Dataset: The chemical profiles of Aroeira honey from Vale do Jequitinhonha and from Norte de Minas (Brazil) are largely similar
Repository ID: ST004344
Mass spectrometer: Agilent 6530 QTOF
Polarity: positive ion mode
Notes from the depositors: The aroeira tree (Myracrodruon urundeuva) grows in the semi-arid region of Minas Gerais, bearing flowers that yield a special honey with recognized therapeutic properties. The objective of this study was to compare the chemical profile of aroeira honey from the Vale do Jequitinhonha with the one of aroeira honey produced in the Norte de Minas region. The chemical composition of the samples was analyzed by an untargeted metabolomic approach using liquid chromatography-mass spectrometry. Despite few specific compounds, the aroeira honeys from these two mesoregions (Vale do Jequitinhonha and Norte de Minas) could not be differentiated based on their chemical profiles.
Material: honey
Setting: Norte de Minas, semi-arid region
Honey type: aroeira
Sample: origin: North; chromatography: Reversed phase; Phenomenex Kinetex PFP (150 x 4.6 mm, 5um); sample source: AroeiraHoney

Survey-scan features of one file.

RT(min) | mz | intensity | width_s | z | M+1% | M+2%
2.67 | 439.054 | 2.0e3 | 11 | - | - | -
2.67 | 511.126 | 1.8e3 | 9 | - | - | -
2.67 | 124.076 | 1.8e3 | 3 | - | - | -
2.67 | 289.052 | 1.7e3 | 15 | - | - | -
2.67 | 1027.298 | 1.7e3 | 9 | 2 | 85 | -
2.67 | 266.123 | 1.6e3 | 3 | - | - | -
2.67 | 305.137 | 1.2e3 | 4 | - | - | -
2.67 | 526.148 | 1.1e3 | 3 | - | - | -
2.68 | 409.132 | 4.3e3 | 3 | - | - | -
2.68 | 613.161 | 4.2e3 | 3 | 2 | 40 | -
2.68 | 946.275 | 4.0e3 | 4 | 2 | 60 | -
2.68 | 1019.313 | 3.4e3 | 4 | 2 | 94 | -
2.68 | 380.130 | 2.8e3 | 6 | - | - | -
2.68 | 597.190 | 2.5e3 | 4 | 2 | 76 | -
2.68 | 694.189 | 2.5e3 | 3 | 2 | 65 | -
2.68 | 356.147 | 2.3e3 | 6 | - | - | -
2.68 | 345.104 | 2.2e3 | 8 | - | - | -
2.68 | 288.110 | 2.2e3 | 3 | - | - | -
2.68 | 1271.396 | 2.1e3 | 4 | 2 | 124 | -
2.68 | 351.085 | 2.1e3 | 3 | - | - | -
2.68 | 396.186 | 2.0e3 | 5 | - | - | -
2.68 | 382.140 | 2.0e3 | 4 | - | - | -
2.68 | 453.121 | 1.9e3 | 2 | - | - | -
2.68 | 205.081 | 1.9e3 | 6 | - | - | -
2.68 | 286.094 | 1.7e3 | 4 | - | - | -
2.68 | 188.093 | 1.7e3 | 20 | - | - | -
2.68 | 124.078 | 1.6e3 | 4 | - | - | -
2.68 | 558.089 | 1.5e3 | 10 | - | - | -
2.68 | 688.213 | 1.4e3 | 7 | - | - | -
2.68 | 678.210 | 1.4e3 | 4 | - | - | -
2.68 | 1352.419 | 1.3e3 | 5 | 2 | 114 | -
2.68 | 324.127 | 1.3e3 | 6 | - | - | -
2.68 | 247.083 | 1.1e3 | 5 | - | - | -
2.68 | 469.061 | 1.0e3 | 4 | - | - | -
2.69 | 234.133 | 3.4e3 | 4 | - | - | -
2.69 | 321.116 | 3.4e3 | 18 | - | - | -
2.69 | 378.177 | 3.2e3 | 5 | - | - | -
2.69 | 767.229 | 2.5e3 | 3 | - | - | -
2.69 | 264.144 | 2.4e3 | 4 | - | - | -
2.69 | 124.994 | 2.2e3 | 7 | - | - | -
2.69 | 246.135 | 2.1e3 | 4 | - | - | -
2.69 | 394.172 | 2.0e3 | 4 | - | - | -
2.69 | 442.107 | 1.6e3 | 4 | - | - | -
2.69 | 396.034 | 1.6e3 | 14 | - | - | -
2.69 | 114.092 | 1.6e3 | 5 | - | - | -
2.69 | 436.134 | 1.3e3 | 8 | - | - | -
2.69 | 706.183 | 1.3e3 | 4 | - | - | -
2.69 | 287.124 | 1.3e3 | 6 | - | - | -
2.69 | 113.071 | 1.3e3 | 3 | - | - | -
2.69 | 184.095 | 1.2e3 | 3 | - | - | -
2.70 | 435.133 | 4.5e3 | 7 | 2 | 44 | -
2.70 | 245.052 | 2.5e3 | 12 | - | - | -
2.70 | 361.083 | 2.3e3 | 4 | - | - | -
2.70 | 229.030 | 2.3e3 | 10 | - | - | -
2.70 | 126.092 | 2.2e3 | 3 | - | - | -
2.70 | 112.076 | 2.1e3 | 21 | - | - | -
2.70 | 144.101 | 2.0e3 | 3 | - | - | -
2.70 | 525.655 | 1.8e3 | 6 | - | - | -
2.70 | 721.148 | 1.6e3 | 5 | - | - | -
2.70 | 306.154 | 1.5e3 | 5 | - | - | -
2.70 | 117.054 | 1.5e3 | 13 | - | - | -
2.70 | 187.076 | 1.1e3 | 7 | - | - | -
2.71 | 451.110 | 4.2e3 | 6 | 2 | 38 | -
2.71 | 502.154 | 3.4e3 | 4 | - | - | -
2.71 | 264.076 | 3.2e3 | 7 | 2 | 53 | -
2.71 | 136.042 | 3.2e3 | 4 | - | - | -
2.71 | 273.075 | 3.1e3 | 7 | - | - | -
2.71 | 337.022 | 2.9e3 | 14 | - | - | -
2.71 | 156.101 | 2.3e3 | 2 | - | - | -
2.71 | 125.048 | 2.3e3 | 8 | - | - | -
2.71 | 280.052 | 2.1e3 | 4 | - | - | -
2.71 | 379.033 | 2.0e3 | 7 | - | - | -
2.71 | 1047.292 | 1.8e3 | 5 | - | - | -
2.71 | 275.995 | 1.8e3 | 13 | - | - | -
2.71 | 355.108 | 1.6e3 | 6 | - | - | -
2.71 | 369.029 | 1.5e3 | 9 | - | - | -
2.71 | 135.046 | 1.5e3 | 4 | - | - | -
2.71 | 211.019 | 1.3e3 | 8 | - | - | -
2.71 | 313.051 | 1.3e3 | 4 | - | - | -
2.71 | 152.072 | 1.2e3 | 9 | - | - | -
2.72 | 397.043 | 4.2e3 | 8 | - | - | -
2.72 | 370.084 | 3.4e3 | 5 | 2 | 41 | -
2.72 | 261.030 | 3.0e3 | 14 | - | - | -
2.72 | 145.009 | 2.9e3 | 22 | - | - | -
2.72 | 622.169 | 2.0e3 | 5 | - | - | -
2.72 | 241.028 | 1.9e3 | 20 | - | - | -
2.72 | 131.019 | 1.8e3 | 3 | - | - | -
2.72 | 293.171 | 1.7e3 | 4 | - | - | -
2.72 | 364.095 | 1.5e3 | 13 | - | - | -
2.72 | 122.097 | 1.3e3 | 5 | - | - | -
2.72 | 371.087 | 1.3e3 | 7 | - | - | -
2.72 | 657.069 | 1.2e3 | 10 | - | - | -
2.72 | 723.183 | 1.1e3 | 5 | - | - | -
2.72 | 369.077 | 1.1e3 | 11 | - | - | -
2.73 | 354.107 | 4.1e3 | 6 | 2 | 54 | -
2.73 | 307.012 | 4.1e3 | 11 | - | - | -
2.73 | 533.151 | 3.8e3 | 5 | - | - | -
2.73 | 130.086 | 3.6e3 | 6 | - | - | -
2.73 | 277.051 | 2.7e3 | 16 | - | - | -
2.73 | 240.942 | 1.8e3 | 8 | - | - | -
